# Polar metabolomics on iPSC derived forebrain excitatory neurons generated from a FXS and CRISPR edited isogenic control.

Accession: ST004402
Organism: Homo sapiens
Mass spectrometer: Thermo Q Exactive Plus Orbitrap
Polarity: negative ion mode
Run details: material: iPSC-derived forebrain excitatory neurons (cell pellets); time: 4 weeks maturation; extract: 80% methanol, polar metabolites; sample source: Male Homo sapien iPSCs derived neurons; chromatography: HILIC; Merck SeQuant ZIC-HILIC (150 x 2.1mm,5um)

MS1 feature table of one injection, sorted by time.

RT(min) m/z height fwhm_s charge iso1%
12.60 170.942 1.2e5 15 - -
12.60 74.992 9.1e4 10 - -
12.60 155.035 4.4e4 9 - -
12.62 75.007 2.0e5 255 - -
12.62 116.906 1.9e5 49 - -
12.62 140.071 3.4e4 136 - -
12.62 154.946 3.2e4 33 - -
12.64 94.040 4.6e4 9 - -
12.64 151.075 3.6e4 64 - -
12.64 188.093 3.4e4 14 - -
12.64 220.084 3.1e4 21 - -
12.67 76.969 2.5e5 28 - -
12.69 108.019 2.7e5 9 - -
12.69 81.044 2.6e5 97 - -
12.69 111.008 1.9e5 12 - -
12.69 94.003 1.1e5 9 - -
12.69 117.019 1.0e5 12 - -
12.69 140.045 9.1e4 9 - -
12.69 135.030 8.8e4 12 - -
12.69 135.067 7.7e4 10 - -
12.69 137.046 7.4e4 9 - -
12.69 165.077 6.6e4 10 - -
12.69 132.019 6.3e4 6 - -
12.69 104.024 6.1e4 9 - -
12.69 98.035 5.9e4 10 - -
12.69 76.003 5.9e4 9 - -
12.69 84.019 5.8e4 7 - -
12.69 176.057 5.7e4 48 - -
12.69 229.084 5.5e4 3 - -
12.69 149.054 5.3e4 7 - -
12.69 100.003 5.1e4 12 - -
12.69 180.077 4.6e4 26 - -
12.69 123.030 4.3e4 9 - -
12.69 187.073 4.2e4 6 - -
12.69 182.046 3.8e4 9 - -
12.69 207.088 3.6e4 16 - -
12.69 132.039 3.6e4 9 - -
12.69 164.065 3.5e4 6 - -
12.69 141.066 3.4e4 9 - -
12.69 131.043 3.2e4 6 - -
12.69 201.089 3.0e4 9 - -
12.72 265.057 5.2e4 26 - -
12.72 302.034 4.5e4 14 - -
12.72 72.008 3.1e4 10 - -
12.72 447.942 1.2e5 13 - -
12.74 216.051 1.9e5 13 - -
12.74 440.022 1.4e5 13 1 12
12.74 462.004 8.7e4 14 1 13
12.74 364.026 4.4e4 13 1 15
12.74 418.040 4.0e4 12 1 11
12.74 559.982 3.4e4 14 - -
12.74 233.030 3.3e4 12 - -
12.74 199.133 3.2e4 85 - -
12.74 441.985 3.1e4 13 - -
12.77 196.062 9.8e4 26 - -
12.77 444.943 8.7e4 13 - -
12.77 159.527 7.8e4 14 - -
12.77 441.944 7.2e4 13 1 17
12.77 209.009 6.5e4 14 - -
12.77 446.943 5.9e4 13 - -
12.77 449.945 5.6e4 13 - -
12.77 146.045 4.1e4 19 - -
12.77 125.899 3.4e4 12 - -
12.77 152.071 3.2e4 9 - -
12.77 185.118 3.1e4 122 - -
12.77 128.526 3.1e4 6 - -
12.77 284.041 1.3e5 13 1 16
12.77 445.942 9.1e4 12 - -
12.77 663.115 7.0e4 10 1 30
12.79 74.992 1.0e5 20 - -
12.79 165.018 6.2e4 33 - -
12.79 320.047 5.1e4 13 - -
12.79 302.038 3.9e4 10 - -
12.84 94.971 3.9e4 35 - -
12.84 98.966 3.3e4 6 - -
12.86 164.890 3.3e4 9 - -
12.89 153.066 1.5e5 30 - -
12.89 117.020 9.6e4 6 - -
12.89 104.024 5.0e4 9 - -
12.89 125.899 4.5e4 13 - -
12.89 132.039 4.3e4 6 - -
12.89 94.040 3.6e4 6 - -
12.89 172.070 3.6e4 46 - -
12.89 200.173 3.5e4 14 - -
12.89 84.019 3.4e4 10 - -
12.89 211.097 3.2e4 13 - -
12.91 134.071 7.2e4 28 - -
12.91 199.062 7.1e4 23 - -
12.91 176.082 6.1e4 26 - -
12.91 199.073 5.7e4 13 - -
12.91 185.046 5.6e4 13 - -
12.91 172.051 5.5e4 29 - -
12.91 151.062 5.4e4 12 - -
12.91 143.036 5.3e4 14 - -
12.91 212.057 5.1e4 25 - -
12.91 118.004 4.2e4 25 - -
12.91 158.054 3.8e4 14 - -
12.91 126.030 3.7e4 42 - -
12.91 144.019 3.7e4 10 - -
12.91 187.073 3.1e4 12 - -
12.91 108.032 3.1e4 14 - -
12.93 211.073 8.4e4 14 - -
12.93 232.084 6.7e4 7 - -
12.93 182.046 5.7e4 25 - -
12.93 218.068 5.2e4 27 - -
12.93 170.046 4.7e4 16 - -
12.93 149.054 4.6e4 13 - -
12.93 190.062 4.6e4 49 - -
12.93 115.029 4.5e4 17 - -
12.93 251.105 4.3e4 7 - -
12.93 188.093 3.9e4 10 - -
12.93 219.088 3.6e4 19 - -
12.93 294.111 3.3e4 8 - -
12.93 222.078 3.3e4 9 - -
12.93 155.107 3.2e4 12 - -
12.93 186.067 3.2e4 9 - -
12.93 95.060 3.2e4 12 - -
12.93 227.068 3.1e4 7 - -
12.93 97.003 3.1e4 16 - -
12.96 76.969 2.7e5 22 - -
12.96 117.055 3.8e4 46 - -
12.96 103.998 3.1e4 62 - -
13.03 197.894 4.2e4 29 - -
13.03 274.873 4.2e4 23 - -
13.05 178.884 7.1e4 33 - -
13.05 252.924 4.3e4 45 - -
13.05 125.899 3.2e4 6 - -
13.08 80.964 2.5e5 9 - -
13.08 216.916 3.4e4 13 - -
13.10 149.035 4.3e4 36 - -
13.10 153.030 3.9e4 43 - -
13.10 216.853 3.3e4 14 - -
13.13 155.035 6.2e4 7 - -
13.13 191.093 5.8e4 7 - -
13.13 158.071 5.6e4 51 - -
13.13 185.046 5.3e4 51 - -
13.13 132.039 5.2e4 7 - -
13.13 215.093 4.5e4 7 - -
13.13 108.032 3.6e4 6 - -
13.13 189.041 3.5e4 6 - -
13.13 188.093 3.5e4 7 - -
13.13 117.045 3.4e4 23 - -
13.13 158.054 3.3e4 9 - -
13.13 227.068 3.3e4 5 - -
13.13 207.088 3.3e4 7 - -
13.13 254.105 3.2e4 7 - -
13.13 188.082 3.2e4 7 - -
13.13 230.104 5.5e4 12 - -
13.15 234.914 3.6e4 46 - -
13.15 125.899 3.5e4 6 - -
13.15 84.019 3.5e4 13 - -
13.20 160.892 3.2e4 32 - -
13.22 172.957 1.2e5 106 - -
13.22 100.003 3.7e4 17 - -
13.22 141.066 3.5e4 35 - -
13.22 242.068 3.3e4 4 - -
13.22 231.088 3.2e4 3 - -
13.25 154.946 5.4e4 39 - -
13.25 123.030 3.2e4 25 - -
13.27 178.062 5.2e4 16 - -
13.27 156.077 3.3e4 19 - -
13.30 293.064 8.7e4 22 - -
13.30 125.899 3.9e4 10 - -
13.30 315.046 3.9e4 20 - -
13.30 218.104 3.2e4 22 - -
13.32 195.086 7.4e4 23 - -
13.32 271.082 4.8e4 16 - -
13.34 114.935 4.4e4 100 - -
13.37 123.901 1.3e5 119 - -
13.37 139.006 3.7e4 33 - -
13.37 167.107 3.2e4 36 - -
13.37 159.893 3.2e4 19 - -
13.39 105.935 1.1e5 93 - -
13.49 117.020 9.8e4 17 - -
13.49 172.070 4.1e4 12 - -
13.49 158.054 3.7e4 19 - -
13.49 211.097 3.1e4 73 - -
13.49 189.041 3.1e4 32 - -
13.51 132.039 4.1e4 28 - -
13.54 117.020 6.8e4 9 - -
13.54 182.046 4.5e4 22 - -
13.56 115.075 1.6e5 151 - -
13.56 164.082 6.1e4 81 - -
13.56 196.976 4.6e4 15 - -
13.56 136.891 4.2e4 54 - -
13.56 76.003 4.2e4 6 - -
13.56 170.046 4.1e4 23 - -
13.56 197.083 4.0e4 12 - -
13.56 117.045 3.8e4 17 - -
13.56 146.046 3.8e4 12 - -
13.56 136.014 3.4e4 6 - -
13.56 219.088 3.3e4 29 - -
13.56 131.043 3.2e4 6 - -
13.56 227.068 3.2e4 13 - -
13.56 180.077 3.2e4 23 - -
13.56 207.088 3.1e4 22 - -
13.59 107.933 5.1e4 94 - -
13.59 135.944 3.6e4 29 - -
13.59 216.853 3.5e4 26 - -
13.59 94.040 3.2e4 14 - -
